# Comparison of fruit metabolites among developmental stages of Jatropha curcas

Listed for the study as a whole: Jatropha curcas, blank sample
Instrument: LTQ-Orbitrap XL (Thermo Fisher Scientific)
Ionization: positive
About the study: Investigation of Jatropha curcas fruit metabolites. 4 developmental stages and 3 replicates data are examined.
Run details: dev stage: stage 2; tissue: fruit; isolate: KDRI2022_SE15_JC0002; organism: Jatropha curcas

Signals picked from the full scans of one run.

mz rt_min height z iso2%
221.066 6.18 4.1e5 1 30
185.045 6.18 3.5e5 - -
307.102 6.18 3.2e5 1 -
363.069 6.18 2.8e5 - -
239.076 6.18 2.6e5 - -
175.108 6.18 2.3e5 - -
281.123 6.18 2.2e5 - -
253.071 6.18 2.1e5 - -
385.170 6.18 1.6e5 - -
310.113 6.18 1.4e5 - -
705.185 6.18 1.3e5 - -
525.122 6.18 1.3e5 - -
504.193 6.18 1.2e5 - -
544.136 6.18 1.2e5 - -
885.249 6.18 1.1e5 1 -
247.081 6.18 1.1e5 - -
113.023 6.18 1.1e5 - -
226.129 6.18 1.0e5 - -
155.034 6.18 1.0e5 - -
162.113 6.18 8.9e4 - -
475.087 6.18 8.1e4 - -
217.071 6.18 7.4e4 - -
175.060 6.18 7.4e4 - -
205.107 6.18 7.3e4 - -
241.071 6.18 6.4e4 - -
667.230 6.21 5.5e5 1 5
203.053 6.21 4.4e5 1 -
325.121 6.21 1.9e5 - -
193.071 6.21 1.9e5 - -
325.104 6.21 1.7e5 - -
540.612 6.21 1.6e5 - -
684.256 6.21 1.5e5 - -
325.124 6.21 1.4e5 - -
380.107 6.21 1.4e5 - -
276.119 6.21 1.2e5 - -
159.113 6.21 1.0e5 - -
176.078 6.21 8.9e4 - -
103.039 6.21 8.4e4 - -
423.090 6.21 8.4e4 - -
325.128 6.21 8.3e4 - -
137.597 6.21 6.9e4 - -
685.240 6.23 5.2e5 1 5
282.087 6.23 3.5e5 - -
204.092 6.23 3.1e5 - -
256.103 6.23 2.8e5 - -
143.082 6.23 2.7e5 - -
159.077 6.23 2.6e5 - -
221.113 6.23 2.3e5 - -
204.079 6.23 1.8e5 - -
372.119 6.23 1.5e5 2 -
298.062 6.23 1.3e5 - -
384.150 6.23 9.6e4 - -
305.146 6.23 8.1e4 - -
388.094 6.23 8.1e4 - -
453.145 6.23 7.7e4 - -
573.166 6.23 6.6e4 - -
563.182 6.23 6.5e4 - -
204.057 6.23 6.4e4 - -
249.072 6.23 6.3e4 - -
117.055 6.26 4.8e5 - -
235.093 6.26 4.3e5 1 -
383.077 6.26 3.4e5 - -
427.095 6.26 3.3e5 - -
290.076 6.26 3.0e5 2 -
441.100 6.26 2.5e5 - -
214.051 6.26 2.5e5 - -
192.087 6.26 2.4e5 - -
135.065 6.26 2.3e5 - -
277.032 6.26 2.2e5 - -
177.087 6.26 2.2e5 - -
565.156 6.26 2.0e5 1 -
577.209 6.26 1.8e5 - -
249.037 6.26 1.7e5 - -
158.081 6.26 1.3e5 - -
379.088 6.26 9.2e4 - -
265.139 6.26 8.6e4 - -
263.087 6.26 7.5e4 - -
461.134 6.26 6.6e4 - -
204.082 6.28 5.4e5 1 -
177.062 6.28 2.5e5 - -
204.078 6.28 2.2e5 - -
371.102 6.28 1.9e5 2 -
204.096 6.28 1.8e5 - -
363.114 6.28 1.8e5 2 -
608.204 6.28 1.4e5 - -
981.474 6.28 1.3e5 - -
242.043 6.28 1.1e5 - -
123.065 6.28 9.9e4 - -
192.055 6.28 9.4e4 - -
629.133 6.28 8.3e4 - -
229.130 6.28 8.0e4 - -
200.044 6.28 7.4e4 - -
332.145 6.31 5.8e5 - -
330.140 6.31 2.4e5 - -
461.150 6.31 2.2e5 - -
295.024 6.31 1.7e5 - -
351.069 6.31 1.6e5 - -
195.088 6.31 1.5e5 - -
727.209 6.31 1.0e5 - -
251.034 6.31 9.9e4 - -
204.101 6.31 8.7e4 - -
519.178 6.31 7.9e4 - -
1189.436 6.31 7.3e4 - -
280.103 6.31 6.9e4 - -
360.161 6.31 6.2e4 - -
182.048 6.34 4.0e5 - -
547.145 6.34 3.7e5 1 -
191.103 6.34 3.5e5 - -
488.197 6.34 3.2e5 - -
228.108 6.34 1.4e5 - -
637.141 6.34 1.3e5 - -
203.150 6.34 1.2e5 - -
444.140 6.34 8.8e4 - -
304.150 6.34 8.5e4 - -
547.199 6.34 7.6e4 - -
281.070 6.34 7.5e4 - -
452.129 6.34 7.1e4 - -
272.172 6.34 7.0e4 - -
246.145 6.36 4.8e5 - -
503.208 6.36 1.9e5 - -
524.164 6.36 1.7e5 - -
783.217 6.36 1.4e5 - -
400.181 6.36 1.4e5 - -
546.203 6.36 1.3e5 - -
273.082 6.36 1.2e5 - -
518.208 6.36 1.0e5 - -
525.166 6.36 9.7e4 - -
218.114 6.36 9.4e4 - -
130.063 6.36 9.0e4 - -
201.993 6.36 8.2e4 - -
277.090 6.36 7.9e4 - -
489.193 6.36 7.7e4 - -
471.182 6.39 4.1e5 1 -
383.166 6.39 3.5e5 - -
1065.312 6.39 3.5e5 1 12
249.108 6.39 1.7e5 - -
614.250 6.39 1.4e5 - -
358.171 6.39 1.3e5 - -
533.155 6.39 1.2e5 - -
635.180 6.39 1.1e5 - -
867.283 6.39 8.4e4 - -
415.192 6.39 7.4e4 - -
127.050 6.41 2.0e5 - -
300.165 6.41 1.4e5 - -
818.314 6.41 9.4e4 1 -
875.272 6.41 8.4e4 1 -
457.077 6.41 8.0e4 - -
543.132 6.44 5.8e5 - -
148.097 6.44 4.2e5 - -
259.081 6.44 3.3e5 1 -
271.081 6.44 2.3e5 - -
363.069 6.44 1.4e5 - -
385.170 6.44 1.2e5 - -
525.121 6.44 9.8e4 - -
325.106 6.44 8.3e4 - -
277.092 6.44 7.4e4 - -
402.160 6.44 7.1e4 - -
360.158 6.44 7.0e4 - -
374.166 6.44 6.9e4 - -
487.165 6.47 5.9e5 1 -
251.076 6.47 5.8e5 1 -
505.176 6.47 5.1e5 1 -
342.139 6.47 4.6e5 - -
523.187 6.47 3.7e5 1 -
361.134 6.47 3.2e5 1 -
649.218 6.47 2.9e5 1 -
307.102 6.47 2.9e5 1 -
1027.357 6.47 2.5e5 1 -
684.255 6.47 1.9e5 - -
504.192 6.47 1.6e5 1 -
269.087 6.47 1.5e5 - -
864.319 6.47 1.4e5 1 -
847.293 6.47 1.4e5 1 -
705.185 6.47 1.4e5 - -
1369.473 6.47 1.0e5 1 -
1117.387 6.47 9.9e4 - -
1026.372 6.47 9.7e4 - -
235.129 6.47 9.4e4 - -
1206.436 6.47 9.0e4 - -
354.108 6.47 8.1e4 - -
516.192 6.47 7.8e4 - -
184.064 6.47 7.1e4 - -
148.060 6.50 5.6e5 - -
490.176 6.50 4.4e5 - -
667.229 6.50 2.9e5 - -
1386.500 6.50 2.2e5 1 21
370.171 6.50 1.9e5 - -
186.076 6.50 1.5e5 - -
296.134 6.50 1.1e5 - -
286.113 6.50 1.1e5 - -
172.097 6.50 1.0e5 - -
1407.429 6.50 7.8e4 - -
533.219 6.50 7.2e4 - -
125.071 6.50 6.8e4 - -
1046.330 6.50 6.7e4 1 -
231.134 6.52 3.2e5 - -
707.222 6.52 2.1e5 1 -
116.073 6.52 2.0e5 - -
800.303 6.52 1.9e5 - -
832.330 6.52 1.8e5 - -
